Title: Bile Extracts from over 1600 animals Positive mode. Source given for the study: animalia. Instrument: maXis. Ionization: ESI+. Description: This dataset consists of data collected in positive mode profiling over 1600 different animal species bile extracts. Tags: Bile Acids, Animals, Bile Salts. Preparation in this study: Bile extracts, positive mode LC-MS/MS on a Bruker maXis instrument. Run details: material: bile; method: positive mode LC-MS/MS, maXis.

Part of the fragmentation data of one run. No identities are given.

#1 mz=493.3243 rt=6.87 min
# mass,intensity %
104.107,10
110.104,2
124.998,3
129.019,2
140.083,2
147.113,3
184.073,100
258.110,4
271.169,2
295.192,2
311.254,2
313.279,2
337.184,3
364.334,2
430.319,2
476.313,2
478.326,3
493.325,64

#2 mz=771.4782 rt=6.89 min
# mass,intensity %
104.099,7
184.071,22
245.077,6
261.147,5
301.141,100
302.145,15
321.137,8
329.241,8
331.157,7
331.184,5
331.220,44
333.184,8
333.239,22
334.224,8
421.233,21
493.206,5
493.328,46
494.325,11

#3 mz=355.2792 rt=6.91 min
# mass,intensity %
105.067,6
123.117,6
125.002,7
128.055,6
147.102,6
149.003,7
149.022,7
150.944,8
175.148,9
184.075,10
186.014,8
187.146,6
193.123,6
201.031,6
242.193,8
253.156,6
264.267,10
355.279,100

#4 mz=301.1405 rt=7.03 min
# mass,intensity %
180.078,18
202.060,14
202.102,21
216.098,24
217.127,14
222.072,13
223.113,24
224.094,18
229.094,29
230.055,15
230.096,100
231.102,18
237.102,19
238.110,58
239.098,20
251.120,23
252.126,75
253.117,29

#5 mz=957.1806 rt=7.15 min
# mass,intensity %
149.026,4
245.009,8
245.083,3
247.011,5
299.124,20
300.134,3
489.084,100
490.088,29
491.080,73
492.083,15
493.073,10

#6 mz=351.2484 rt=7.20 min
# mass,intensity %
104.109,11
107.091,5
117.002,8
121.104,6
131.000,5
184.076,44
185.073,6
221.116,100
222.109,11
243.210,6
264.264,26
310.270,7
349.167,11
349.210,24

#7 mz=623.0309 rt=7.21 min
# mass,intensity %
289.942,6
329.954,7
331.951,11
333.948,8
351.957,9
353.949,6
393.970,25
395.968,7
413.978,13
415.969,15
455.986,23
457.984,10
475.993,18
477.984,33
540.005,100
541.011,13
558.014,37
623.033,92

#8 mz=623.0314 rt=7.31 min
# mass,intensity %
267.942,7
287.946,5
289.940,7
331.955,12
351.962,11
393.969,25
395.963,6
413.973,14
415.965,9
416.971,7
455.983,19
457.994,6
475.994,19
477.987,38
540.007,100
541.012,8
558.015,32
623.031,81

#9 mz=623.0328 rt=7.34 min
# mass,intensity %
287.949,8
289.947,7
331.956,14
333.945,6
351.967,10
393.969,28
413.973,17
415.971,16
455.989,20
475.994,30
477.991,35
478.983,12
539.912,6
540.007,100
541.010,11
558.020,40
559.019,8
623.032,88

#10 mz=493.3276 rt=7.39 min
# mass,intensity %
97.097,1
104.107,4
123.092,1
125.000,3
149.021,2
184.073,26
437.193,2
493.326,100

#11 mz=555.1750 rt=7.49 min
# mass,intensity %
184.074,5
301.209,37
302.210,6
331.201,2
365.067,4
404.066,4
404.163,100
405.168,38
406.165,7
555.176,40

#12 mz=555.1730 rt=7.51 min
# mass,intensity %
149.022,24
150.034,3
184.071,3
203.070,3
239.767,2
248.104,2
301.211,100
302.189,10
302.216,7
326.302,2
331.172,2
331.202,6
332.209,3
404.100,4
404.168,20
405.166,4
406.171,4
555.172,14

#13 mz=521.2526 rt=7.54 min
# mass,intensity %
104.108,8
144.065,4
146.990,5
149.136,3
184.073,100
185.077,6
258.111,5
269.157,3
301.165,4
301.212,6
339.290,4
449.279,5
459.251,4
462.253,6
463.230,6
486.258,3
506.332,4
521.252,64

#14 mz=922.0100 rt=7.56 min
# mass,intensity %
149.022,6
184.073,11
256.929,5
270.979,8
301.079,5
301.135,35
421.229,5
438.016,5
479.033,7
648.322,5
922.010,100

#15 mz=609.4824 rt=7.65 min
# mass,intensity %
149.023,6
203.072,12
204.078,3
325.204,4
327.226,100
328.139,2
328.191,7
328.230,19
329.233,2
353.169,3
373.210,2
447.125,3
521.187,2
521.228,3
553.287,2
575.260,12
576.265,5

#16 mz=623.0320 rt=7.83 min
# mass,intensity %
125.991,7
287.951,7
289.943,8
292.926,6
331.951,14
351.952,6
373.963,6
393.966,21
413.978,15
415.972,13
455.989,28
475.995,26
477.990,48
478.977,7
540.003,100
540.998,8
558.017,29
623.028,84

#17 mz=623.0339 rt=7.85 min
# mass,intensity %
144.006,6
289.946,13
331.954,11
351.958,9
352.941,7
373.965,7
393.968,24
413.978,15
415.961,10
455.992,17
475.992,18
477.987,46
478.984,7
539.857,9
540.006,80
541.009,20
558.018,37
623.030,100

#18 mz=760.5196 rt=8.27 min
# mass,intensity %
124.984,3
148.006,11
174.949,3
184.072,100
185.077,4
216.924,6
226.953,11
321.145,5
339.265,2
421.172,3
421.233,23
422.231,4
464.285,5
486.270,19
487.268,5
504.269,4
635.497,7
636.517,3

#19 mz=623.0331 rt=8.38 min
# mass,intensity %
287.955,9
289.943,8
331.961,18
353.947,17
391.976,9
393.971,26
413.980,9
414.964,7
415.971,24
455.992,21
457.969,11
475.986,34
477.990,39
540.007,92
541.013,12
558.013,32
559.030,7
623.029,100

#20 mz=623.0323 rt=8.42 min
# mass,intensity %
216.926,12
287.947,10
289.947,16
309.950,10
311.946,9
331.952,13
351.959,11
393.966,19
413.975,22
415.964,16
455.990,15
457.981,11
476.000,26
477.983,33
540.007,100
540.999,9
558.022,46
623.037,76

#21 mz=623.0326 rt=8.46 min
# mass,intensity %
250.916,9
289.941,11
309.951,11
331.958,10
351.950,10
353.960,9
393.968,24
413.970,13
415.975,12
455.987,27
475.991,26
477.983,38
539.869,9
540.005,96
540.997,9
558.013,33
559.023,14
623.033,100

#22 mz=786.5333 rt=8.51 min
# mass,intensity %
148.001,8
174.951,5
184.073,100
226.949,3
310.923,3
378.879,3
378.919,3
486.264,12
487.239,4
504.273,11
526.255,4
527.268,4
528.258,3
661.521,7
782.499,4
783.474,4
784.507,4
786.529,6

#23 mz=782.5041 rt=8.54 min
# mass,intensity %
146.979,18
148.008,9
184.073,100
185.077,10
216.924,6
244.979,6
310.922,10
339.273,5
442.289,7
486.206,10
486.270,19
504.265,8
526.261,44
527.256,15
601.532,7
652.428,5
661.512,13
782.500,57

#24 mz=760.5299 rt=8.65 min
# mass,intensity %
135.007,8
148.004,12
158.962,6
184.073,100
186.081,4
200.945,5
216.916,14
218.918,7
226.953,16
310.927,4
421.223,5
454.296,14
486.264,27
504.268,8
635.505,7
715.489,4
758.494,4
758.533,5

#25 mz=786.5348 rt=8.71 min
# mass,intensity %
146.974,6
148.004,16
184.073,100
185.076,7
200.955,12
242.938,11
310.927,8
339.264,5
486.265,19
487.269,8
504.250,8
504.281,11
526.262,11
603.551,6
661.507,9
662.520,9
784.494,8
784.593,9

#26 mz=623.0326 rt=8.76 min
# mass,intensity %
158.967,16
216.924,20
226.954,24
290.932,13
309.958,11
331.956,9
349.965,13
393.969,27
413.976,21
415.967,13
455.996,28
475.980,19
477.990,32
478.997,12
540.008,100
558.021,33
559.029,11
623.034,73

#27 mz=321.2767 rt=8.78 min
# mass,intensity %
109.077,22
124.106,5
135.116,4
150.119,4
184.891,23
184.973,5
186.134,5
248.223,4
304.298,4
319.310,100
321.276,4

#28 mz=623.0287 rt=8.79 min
# mass,intensity %
125.988,11
200.960,10
216.919,19
226.954,21
289.943,19
331.949,11
373.950,11
393.966,23
413.981,10
415.973,22
455.988,33
475.978,15
477.991,39
540.003,100
541.013,15
558.009,14
620.118,11
623.034,94

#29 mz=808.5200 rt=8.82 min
# mass,intensity %
125.003,9
135.004,9
146.981,15
162.049,8
184.070,100
200.950,35
216.925,19
226.951,23
270.967,11
336.928,9
342.865,8
469.355,10
526.259,47
527.255,17
570.522,9
750.497,9
751.582,8
808.513,50

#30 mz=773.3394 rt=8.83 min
# mass,intensity %
146.975,4
158.962,8
174.943,4
184.072,100
185.075,7
200.950,18
216.920,9
226.953,30
232.912,6
270.965,4
294.932,4
362.930,5
471.296,4
471.326,4
622.333,25
623.338,19
624.331,4
773.337,39

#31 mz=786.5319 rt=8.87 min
# mass,intensity %
146.987,9
148.005,23
158.965,10
184.073,100
200.950,14
216.917,7
226.938,13
226.957,13
244.976,9
310.927,10
320.865,12
337.093,7
378.919,8
486.271,22
487.254,8
526.268,7
661.528,8
783.504,9

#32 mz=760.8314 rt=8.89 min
# mass,intensity %
148.001,13
158.962,25
184.073,100
185.075,16
200.951,10
216.924,34
218.914,8
226.918,6
226.951,62
302.128,6
336.923,7
352.902,9
421.227,9
435.169,6
435.234,22
485.366,9
486.234,8
635.467,6

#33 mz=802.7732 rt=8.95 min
# mass,intensity %
146.981,7
158.937,5
158.966,24
184.074,100
185.077,6
200.949,20
206.887,5
216.925,6
218.920,4
226.951,36
260.947,7
261.910,6
270.979,5
348.828,4
352.896,9
362.907,5
422.230,5
465.241,5

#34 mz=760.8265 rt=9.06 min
# mass,intensity %
142.939,6
148.007,8
158.965,11
184.075,34
200.952,11
216.920,55
218.922,22
226.951,100
284.912,11
352.900,15
370.891,8
420.878,7
422.888,7
422.949,6
476.264,25
477.288,6
486.262,7
758.518,7

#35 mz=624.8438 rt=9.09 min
# mass,intensity %
158.967,7
200.954,3
216.924,12
218.922,4
226.951,19
331.945,3
393.973,6
415.976,2
455.983,6
476.001,3
477.982,6
479.004,3
540.007,16
541.000,2
557.987,3
558.024,3
622.025,100
623.030,18

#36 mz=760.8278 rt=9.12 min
# mass,intensity %
148.003,12
158.968,15
184.073,54
200.949,15
216.926,54
218.917,21
226.952,100
270.992,7
284.823,6
284.902,6
286.904,11
294.938,11
352.895,20
354.888,6
362.937,7
420.871,8
430.850,6
486.266,9

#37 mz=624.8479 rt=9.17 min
# mass,intensity %
158.965,18
200.953,8
216.924,23
218.914,4
226.954,22
351.955,4
373.974,4
413.979,4
415.947,5
421.230,4
476.008,5
477.985,6
540.006,16
541.014,7
558.019,8
621.866,4
622.031,100
623.038,23

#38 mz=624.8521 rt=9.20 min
# mass,intensity %
158.971,3
216.925,7
218.917,3
226.953,11
331.950,3
349.967,3
393.964,4
413.974,3
415.978,4
455.960,3
475.997,5
477.983,4
539.957,5
540.009,15
541.010,3
558.017,5
622.028,100
623.026,21

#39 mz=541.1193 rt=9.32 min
# mass,intensity %
167.054,1
200.952,2
264.268,1
300.061,1
301.058,1
541.118,100

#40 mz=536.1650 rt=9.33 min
# mass,intensity %
149.046,13
167.054,45
168.055,7
223.061,7
225.045,14
239.093,14
264.265,12
281.048,11
282.051,5
283.026,5
299.060,100
300.058,26
301.058,15
344.974,20
345.978,4
359.027,13
360.022,5
415.032,15

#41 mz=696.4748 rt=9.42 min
# mass,intensity %
200.951,2
216.919,7
218.920,7
226.952,13
264.240,2
294.937,4
354.886,3
560.337,3
560.377,5
560.499,100
561.368,2
561.502,42
562.512,10
570.400,2

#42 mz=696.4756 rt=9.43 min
# mass,intensity %
158.960,7
200.949,3
216.921,4
218.896,2
218.922,4
226.947,11
354.889,3
457.264,2
560.500,100
561.405,4
561.505,36
562.491,5
562.529,5
569.385,3

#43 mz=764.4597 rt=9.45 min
# mass,intensity %
158.962,100
159.968,5
184.079,16
200.957,7
216.922,22
218.920,16
226.951,99
227.947,8
294.932,9
315.002,8
336.903,8
354.892,5
421.215,9
498.905,5
560.434,9
560.496,21
561.480,10
561.517,6

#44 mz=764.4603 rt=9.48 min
# mass,intensity %
135.003,10
158.965,49
200.954,19
201.947,7
216.920,52
218.919,38
226.905,9
226.951,100
284.928,7
294.937,9
336.912,7
354.896,10
362.923,9
368.897,8
560.470,9
560.506,19
572.816,8
762.596,7

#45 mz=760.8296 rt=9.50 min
# mass,intensity %
134.024,5
135.005,5
158.965,36
200.953,17
212.140,4
216.925,68
218.915,12
226.874,4
226.950,100
294.940,8
352.892,17
354.900,6
362.933,6
368.929,6
420.877,8
421.237,9
422.884,11
625.070,5

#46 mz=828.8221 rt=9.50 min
# mass,intensity %
158.967,21
176.066,7
184.077,6
200.951,13
216.925,31
218.923,23
226.949,100
227.961,6
284.909,6
294.933,10
308.960,7
352.861,10
352.891,19
354.896,6
362.929,7
420.879,10
430.914,11
472.888,6

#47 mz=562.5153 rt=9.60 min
# mass,intensity %
135.004,10
158.962,10
226.953,8
232.907,5
244.841,5
264.242,7
347.229,6
402.942,5
494.272,5
559.410,6
559.473,6
559.506,6
560.274,5
560.433,7
560.478,14
560.515,20
562.513,100

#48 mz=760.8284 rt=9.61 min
# mass,intensity %
158.968,33
184.075,14
216.924,81
218.889,8
218.921,22
226.952,100
227.952,6
294.933,5
299.075,5
300.079,5
352.897,10
353.904,5
355.073,6
420.887,6
421.232,10
421.899,5
422.959,5
581.462,5

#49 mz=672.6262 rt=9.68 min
# mass,intensity %
135.005,5
158.960,10
184.886,5
200.950,15
208.860,4
208.891,4
216.923,21
218.911,7
226.942,12
270.974,9
293.944,4
336.917,8
410.865,4
672.628,100

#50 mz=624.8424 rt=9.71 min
# mass,intensity %
158.966,26
200.950,4
216.924,35
218.919,11
226.870,4
226.915,9
226.951,70
331.955,4
393.965,5
413.948,4
413.978,5
475.993,5
477.980,9
540.004,12
558.020,7
621.884,5
622.031,100
623.031,20

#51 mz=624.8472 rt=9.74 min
# mass,intensity %
158.964,29
200.959,4
216.923,40
218.920,12
226.953,52
331.955,6
351.949,4
352.899,4
421.238,4
477.991,8
540.012,16
541.010,6
558.021,6
621.911,7
622.029,100
622.927,5
622.960,4
623.028,24

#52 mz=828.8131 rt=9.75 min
# mass,intensity %
135.004,8
146.974,4
158.969,10
184.079,6
200.953,8
216.920,31
218.885,5
218.923,18
226.950,100
227.959,7
244.983,7
270.974,6
352.896,25
354.868,7
354.897,6
362.925,7
420.888,16
430.922,8

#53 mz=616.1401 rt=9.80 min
# mass,intensity %
167.056,6
216.923,6
239.096,7
240.096,6
241.091,5
242.094,4
285.012,4
286.001,5
287.003,6
299.056,4
300.057,5
301.059,6
355.070,4
356.068,7
357.068,14
358.066,9
359.062,6
616.138,100

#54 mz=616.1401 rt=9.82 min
# mass,intensity %
167.055,8
216.923,8
239.095,10
240.094,5
241.090,12
285.008,6
286.012,7
287.008,10
299.062,6
300.062,7
301.058,13
356.068,9
357.070,14
358.065,16
359.060,6
420.995,7
421.998,6
616.141,100

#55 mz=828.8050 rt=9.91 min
# mass,intensity %
158.963,23
165.096,5
168.137,5
200.950,18
216.922,56
218.921,15
226.949,100
270.975,12
284.917,5
294.939,8
352.895,21
354.897,6
362.922,9
420.818,5
420.888,9
430.904,9
498.905,5
559.512,4

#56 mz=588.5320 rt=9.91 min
# mass,intensity %
134.992,3
158.966,9
195.132,2
200.946,10
216.925,9
226.924,4
325.092,2
453.265,5
454.269,2
588.527,100

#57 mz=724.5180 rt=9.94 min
# mass,intensity %
158.966,4
200.953,3
216.921,4
226.953,9
588.432,6
588.536,34
589.476,3
589.536,18
590.540,3
685.231,2
685.436,100
686.356,6
686.444,34
687.442,11
703.443,2

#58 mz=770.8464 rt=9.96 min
# mass,intensity %
135.002,4
158.939,3
158.964,13
216.921,3
218.917,4
226.875,3
226.954,100
227.957,4
228.958,3
252.878,2
294.930,7
296.960,2
336.932,3
362.928,17
410.846,2
430.901,6
588.508,4
702.575,2

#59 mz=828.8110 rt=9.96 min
# mass,intensity %
158.968,14
184.078,6
216.925,32
218.917,19
226.952,100
243.942,3
256.109,4
270.982,6
294.933,7
312.887,3
342.866,4
352.887,19
362.924,9
420.886,10
422.872,4
430.912,8
488.860,3
589.533,4

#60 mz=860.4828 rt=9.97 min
# mass,intensity %
158.970,18
200.950,11
218.915,5
226.950,100
227.962,4
270.968,10
294.943,12
336.921,7
352.864,5
362.904,5
396.921,5
420.877,6
430.909,8
450.848,5
566.888,4
588.520,9
589.521,4
725.447,4
